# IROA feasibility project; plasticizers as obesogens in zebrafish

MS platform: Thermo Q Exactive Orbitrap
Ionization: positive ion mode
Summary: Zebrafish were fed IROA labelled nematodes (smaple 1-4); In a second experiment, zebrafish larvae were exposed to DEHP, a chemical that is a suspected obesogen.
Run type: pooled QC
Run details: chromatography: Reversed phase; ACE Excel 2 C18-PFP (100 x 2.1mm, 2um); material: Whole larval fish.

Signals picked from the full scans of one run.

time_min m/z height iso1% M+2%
0.27 130.050 3.3e4 - -
0.28 177.980 5.9e4 - -
0.28 121.051 3.3e4 - -
0.31 79.520 6.9e4 - -
0.32 148.039 6.5e4 - -
0.32 160.973 4.5e4 - -
0.32 120.055 4.2e4 - -
0.36 187.126 5.4e4 - -
0.38 107.033 3.4e4 - -
0.46 88.076 1.2e5 - -
0.49 156.042 3.1e5 6 -
0.51 83.022 2.6e5 - -
0.51 120.077 8.0e4 - -
0.54 200.972 4.2e4 - -
0.56 98.984 2.2e5 - -
0.56 198.001 2.0e5 - -
0.56 161.049 1.8e5 - -
0.56 174.984 1.5e5 - -
0.56 126.972 7.8e4 - -
0.56 167.977 7.2e4 - -
0.56 162.034 4.1e4 - -
0.56 225.996 3.3e4 - -
0.56 138.034 1.5e5 - -
0.56 152.997 1.4e5 - -
0.56 106.008 1.1e5 - -
0.56 166.029 9.1e4 - -
0.56 207.985 8.2e4 - -
0.56 141.978 7.9e4 - -
0.56 201.992 7.3e4 - -
0.56 134.003 7.3e4 - -
0.56 124.019 5.7e4 - -
0.56 119.039 5.3e4 - -
0.56 173.997 4.2e4 - -
0.56 121.072 4.2e4 - -
0.57 184.969 9.5e4 - -
0.57 116.976 8.5e4 - -
0.57 171.034 7.3e4 - -
0.57 88.981 6.5e4 - -
0.57 222.960 5.0e4 - -
0.57 149.013 4.6e4 - -
0.57 147.035 4.1e4 - -
0.57 121.007 4.0e4 - -
0.57 114.022 3.6e4 - -
0.57 247.943 3.4e4 - -
0.57 134.986 2.6e5 - -
0.57 97.534 1.0e5 - -
0.57 199.029 8.8e4 - -
0.57 204.027 4.0e4 - -
0.57 158.999 3.3e4 - -
0.57 172.018 1.1e5 - -
0.58 88.966 2.1e5 - -
0.58 231.970 1.0e5 - -
0.58 208.954 6.4e4 - -
0.58 179.990 5.8e4 - -
0.58 274.047 3.8e4 - -
0.58 146.029 1.9e5 - -
0.58 100.529 6.8e4 - -
0.58 86.026 5.7e4 - -
0.58 104.030 5.0e4 - -
0.58 151.982 4.7e4 - -
0.58 186.018 3.6e4 - -
0.58 208.989 3.5e4 - -
0.58 133.976 3.4e4 - -
0.58 139.963 2.9e5 - -
0.58 106.476 2.6e5 - -
0.58 102.536 1.9e5 - -
0.58 195.968 1.3e5 - -
0.58 105.476 1.1e5 - -
0.58 173.030 1.0e5 - -
0.58 156.014 1.0e5 - -
0.58 91.542 9.5e4 - -
0.58 94.521 9.0e4 - -
0.58 105.963 8.5e4 - -
0.58 126.998 8.5e4 - -
0.58 82.014 7.6e4 - -
0.58 271.916 6.9e4 - -
0.58 203.034 6.5e4 - -
0.58 110.477 5.6e4 - -
0.58 267.918 4.5e4 - -
0.58 102.491 4.3e4 - -
0.58 171.006 4.1e4 - -
0.58 104.523 4.1e4 - -
0.58 392.286 4.0e4 - -
0.58 158.972 4.0e4 - -
0.58 89.021 3.8e4 - -
0.58 104.908 3.4e4 - -
0.58 155.974 3.4e4 - -
0.58 246.052 3.4e4 - -
0.59 194.975 3.3e5 5 -
0.59 83.536 3.2e5 - -
0.59 129.492 2.8e5 - -
0.59 241.938 2.5e5 - -
0.59 91.524 2.4e5 - -
0.59 88.465 2.4e5 - -
0.59 105.976 2.3e5 - -
0.59 142.989 2.3e5 - -
0.59 144.992 2.2e5 13 -
0.59 153.908 2.0e5 - -
0.59 93.984 2.0e5 - -
0.59 100.029 1.9e5 - -
0.59 130.993 1.8e5 - -
0.59 88.525 1.8e5 - -
0.59 97.534 1.6e5 - -
0.59 187.986 1.5e5 - -
0.59 185.023 1.5e5 - -
0.59 221.928 1.4e5 - -
0.59 232.928 1.4e5 - -
0.59 211.002 1.3e5 - -
0.59 94.045 1.3e5 - -
0.59 151.908 1.3e5 - -
0.59 140.961 1.3e5 - -
0.59 152.906 1.3e5 - -
0.59 115.981 1.3e5 - -
0.59 96.470 1.2e5 - -
0.59 70.514 1.2e5 - -
0.59 233.966 1.2e5 - -
0.59 128.487 1.0e5 - -
0.59 115.481 1.0e5 - -
0.59 73.532 9.4e4 - -
0.59 173.929 9.4e4 - -
0.59 132.903 8.9e4 - -
0.59 105.492 8.7e4 - -
0.59 86.993 8.6e4 - -
0.59 200.996 8.5e4 - -
0.59 151.994 8.0e4 - -
0.59 72.009 7.7e4 - -
0.59 114.981 7.5e4 - -
0.59 154.497 7.3e4 - -
0.59 181.100 6.9e4 - -
0.59 106.539 6.8e4 - -
0.59 133.983 6.5e4 - -
0.59 190.002 6.2e4 - -
0.59 132.489 5.9e4 - -
0.59 92.024 5.6e4 - -
0.59 226.891 5.5e4 - -
0.59 93.024 5.4e4 - -
0.59 123.483 5.3e4 - -
0.59 93.015 5.3e4 - -
0.59 113.499 5.0e4 - -
0.59 83.517 5.0e4 - -
0.59 89.967 4.9e4 - -
0.59 134.997 4.7e4 - -
0.59 136.008 4.4e4 - -
0.59 216.949 4.1e4 - -
0.59 102.532 3.7e4 - -
0.59 111.968 3.4e4 - -
0.59 230.890 3.4e4 - -
0.59 93.513 3.3e4 - -
0.59 192.939 3.3e4 - -
0.59 88.965 3.0e5 - -
0.59 111.039 2.4e5 - -
0.59 97.029 2.3e5 - -
0.59 169.960 2.3e5 17 65
0.59 214.917 2.3e5 - -
0.59 222.929 2.2e5 - -
0.59 83.037 2.1e5 - -
0.59 104.008 1.9e5 - -
0.59 108.536 1.6e5 - -
0.59 137.497 1.6e5 - -
0.59 82.022 1.6e5 - -
0.59 99.003 1.4e5 - -
0.59 136.495 1.4e5 - -
0.59 88.521 1.3e5 - -
0.59 97.991 1.3e5 - -
0.59 178.901 1.2e5 - -
0.59 169.046 1.1e5 - -
0.59 255.943 1.0e5 - -
0.59 77.957 1.0e5 - -
0.59 87.465 9.8e4 - -
0.59 105.003 9.7e4 - -
0.59 147.989 9.1e4 - -
0.59 102.518 9.0e4 - -
0.59 80.016 7.6e4 - -
0.59 100.932 7.5e4 - -
0.59 86.963 7.0e4 - -
0.59 123.503 6.1e4 - -
0.59 219.927 5.4e4 - -
0.59 88.953 5.4e4 - -
0.59 273.954 4.6e4 - -
0.59 240.940 4.4e4 - -
0.59 174.024 3.3e4 - -
0.59 250.889 3.2e4 - -
0.59 96.971 3.2e5 - -
0.59 162.008 2.9e5 - -
0.59 139.999 2.3e5 - -
0.59 177.957 1.8e5 - -
0.59 169.975 1.6e5 - -
0.59 119.482 1.4e5 - -
0.59 148.502 1.2e5 - -
0.59 111.995 1.2e5 - -
0.59 312.860 1.1e5 - -
0.59 98.972 9.8e4 - -
0.59 200.913 9.5e4 - -
0.59 79.516 6.0e4 - -
0.59 107.960 6.0e4 - -
0.59 96.526 5.8e4 - -
0.59 242.934 5.2e4 - -
0.59 89.967 4.6e4 - -
0.59 134.992 4.5e4 - -
0.59 210.950 4.4e4 - -
0.59 122.476 4.2e4 - -
0.59 103.526 4.1e4 - -
0.59 279.910 3.3e4 - -
0.59 80.988 3.3e4 - -
0.60 220.928 1.1e5 - -
0.60 135.494 7.8e4 - -
0.60 234.873 6.0e4 - -
0.60 140.982 5.1e4 - -
0.60 176.980 4.1e4 - -
0.60 199.997 3.6e4 - -
0.60 239.937 3.4e4 - -
0.60 248.900 3.2e4 - -
0.60 101.527 2.6e5 - -
0.60 193.989 7.8e4 - -
0.60 135.994 7.5e4 - -
0.60 142.958 5.6e4 - -
0.60 137.492 3.9e4 - -
0.60 131.481 3.9e4 - -
0.60 111.013 3.5e4 - -
0.61 125.486 9.4e4 - -
0.61 99.014 3.3e4 - -
0.61 95.031 3.2e4 - -
0.62 146.081 1.1e5 - -
0.62 70.065 4.9e4 - -
0.62 164.105 4.3e4 - -
0.62 100.076 3.8e4 - -
0.62 173.997 3.7e4 - -
0.62 201.993 1.1e5 - -
0.62 84.081 6.5e4 - -
0.62 129.102 5.2e4 - -
0.62 134.094 4.2e4 - -
0.62 217.049 3.7e4 - -
0.63 104.992 1.3e5 - -
0.63 185.089 9.4e4 - -
0.63 234.915 6.4e4 - -
0.63 154.984 3.2e5 - -
0.63 175.124 2.7e5 - -
0.63 152.946 1.1e5 - -
0.63 191.098 9.0e4 - -
0.63 155.079 8.7e4 - -
0.63 170.956 6.1e4 - -
0.63 122.079 5.7e4 - -
0.63 135.972 5.2e4 - -
0.63 168.115 5.0e4 - -
0.63 152.120 4.8e4 - -
0.63 113.000 4.5e4 - -
0.63 174.123 4.2e4 - -
0.63 138.104 3.9e4 - -
0.63 243.111 3.8e4 - -
0.63 148.110 3.4e4 - -
0.64 159.129 2.9e5 - -
0.64 161.087 1.6e5 - -
0.64 204.960 1.5e5 - -
0.64 249.141 1.4e5 - -
0.64 263.156 1.4e5 - -
0.64 197.126 1.2e5 - -
0.64 175.103 1.1e5 - -
0.64 211.143 1.0e5 - -
0.64 227.137 1.0e5 - -
0.64 137.019 8.2e4 - -
0.64 279.151 7.8e4 - -
0.64 265.114 6.3e4 - -
0.64 158.128 4.9e4 - -
0.64 331.165 4.0e4 - -
0.64 227.116 3.7e4 - -
0.64 213.100 3.5e4 - -
0.64 193.009 3.2e4 - -
0.64 241.000 2.7e5 - -
0.64 165.014 1.9e5 - -
0.64 293.014 1.4e5 - -
0.64 308.986 8.7e4 - -
0.64 367.018 8.1e4 - -
0.64 345.027 7.9e4 - -
0.64 361.001 6.8e4 - -
0.64 272.946 6.0e4 - -
0.64 108.074 5.8e4 - -
0.64 144.112 5.8e4 - -
0.64 118.992 5.5e4 - -
0.64 663.126 5.4e4 - -
0.64 301.153 4.6e4 - -
0.64 248.139 4.5e4 - -
0.64 344.026 4.5e4 - -
0.64 558.099 4.2e4 - -
0.64 262.155 4.0e4 - -
0.64 315.169 3.8e4 - -
0.64 117.009 3.4e4 - -
0.64 240.084 3.2e4 - -
0.64 751.179 3.2e4 - -
0.65 282.056 3.1e5 - -
0.65 334.070 3.1e5 - -
0.65 230.042 3.0e5 - -
0.65 370.109 3.0e5 - -
0.65 351.043 3.0e5 8 -
0.65 423.123 2.8e5 10 -
0.65 194.003 2.7e5 - -
0.65 439.098 2.5e5 10 -
0.65 386.084 2.2e5 - -
0.65 137.057 2.1e5 - -
0.65 403.058 1.9e5 - -
0.65 475.137 1.6e5 - -
0.65 256.973 1.6e5 - -
0.65 491.114 1.4e5 - -
0.65 177.028 1.3e5 - -
0.65 350.044 1.2e5 - -
0.65 126.016 1.2e5 - -
0.65 298.030 1.2e5 - -
0.65 543.125 1.2e5 - -
0.65 455.073 1.2e5 - -
0.65 490.109 1.1e5 - -
0.65 317.095 1.1e5 - -
0.65 542.124 1.1e5 - -
0.65 109.027 1.0e5 - -
0.65 526.150 1.0e5 - -
0.65 265.082 9.6e4 - -
0.65 631.178 9.3e4 - -
0.65 595.137 9.2e4 - -
0.65 246.017 8.7e4 - -
0.65 646.149 8.7e4 - -
0.65 402.057 8.3e4 - -
0.65 369.109 8.1e4 - -
0.65 213.068 8.0e4 - -
0.65 315.005 7.7e4 - -
0.65 647.155 7.5e4 - -
0.65 239.999 7.4e4 - -
0.65 579.167 7.2e4 - -
0.65 333.069 7.0e4 - -
0.65 630.178 6.9e4 - -
0.65 507.086 6.8e4 - -
0.65 559.101 6.8e4 - -
0.65 279.129 6.8e4 - -
0.65 454.071 6.8e4 - -
0.65 95.043 6.3e4 - -
0.65 421.122 6.1e4 - -
0.65 74.002 6.1e4 - -
0.65 698.165 5.9e4 - -
0.65 257.057 5.8e4 - -
0.65 419.033 5.3e4 - -
0.65 385.083 5.1e4 - -
0.65 611.112 5.0e4 - -
0.65 141.989 5.0e4 - -
0.65 397.040 4.9e4 - -
0.65 105.063 4.9e4 - -
0.65 281.055 4.9e4 - -
0.65 610.114 4.8e4 - -
0.65 506.086 4.4e4 - -
0.65 525.149 4.2e4 - -
0.65 437.097 4.2e4 - -
0.65 645.153 4.2e4 - -
0.65 662.127 3.9e4 - -
0.65 682.190 3.8e4 - -
0.65 714.138 3.8e4 - -
0.65 181.066 3.8e4 - -
0.65 471.044 3.7e4 - -
0.65 413.014 3.7e4 - -
0.65 209.976 3.6e4 - -
0.65 293.097 3.5e4 - -
0.65 629.174 3.4e4 - -
0.65 99.055 2.0e5 - -
0.65 422.122 1.8e5 - -
0.65 438.096 1.7e5 - -
0.65 129.053 1.3e5 - -
0.65 527.153 1.3e5 - -
0.65 491.109 1.2e5 - -
0.65 474.137 1.2e5 - -
0.65 119.061 1.1e5 - -
0.65 109.041 8.4e4 - -
0.65 262.990 7.8e4 - -
0.65 594.140 7.6e4 - -
0.65 578.165 7.5e4 - -
0.65 109.058 7.2e4 - -
0.65 136.056 6.9e4 - -
0.65 106.950 6.8e4 - -
0.65 94.048 5.9e4 - -
0.65 699.164 5.9e4 - -
0.65 152.069 5.8e4 - -
0.65 90.066 5.7e4 - -
0.65 176.964 5.1e4 - -
0.65 473.135 4.6e4 - -
0.65 292.013 4.3e4 - -
0.65 577.162 3.4e4 - -
0.65 164.013 3.4e4 - -
0.65 449.054 3.3e4 - -
0.65 107.079 3.2e5 6 -
0.65 103.019 1.1e5 - -
0.65 108.063 7.9e4 - -
0.65 80.068 5.7e4 - -
0.65 213.055 4.0e4 - -
0.66 324.134 6.0e4 - -
0.66 182.108 1.7e5 - -
0.66 184.067 1.6e5 - -
0.66 272.120 1.6e5 - -
0.66 220.107 1.4e5 - -
0.66 234.122 8.8e4 - -
0.66 193.973 8.8e4 - -
0.66 259.054 8.4e4 - -
0.66 311.067 7.3e4 - -
0.66 167.092 7.1e4 - -
0.66 286.135 6.8e4 - -
0.66 293.111 6.8e4 - -
0.66 288.094 6.7e4 - -
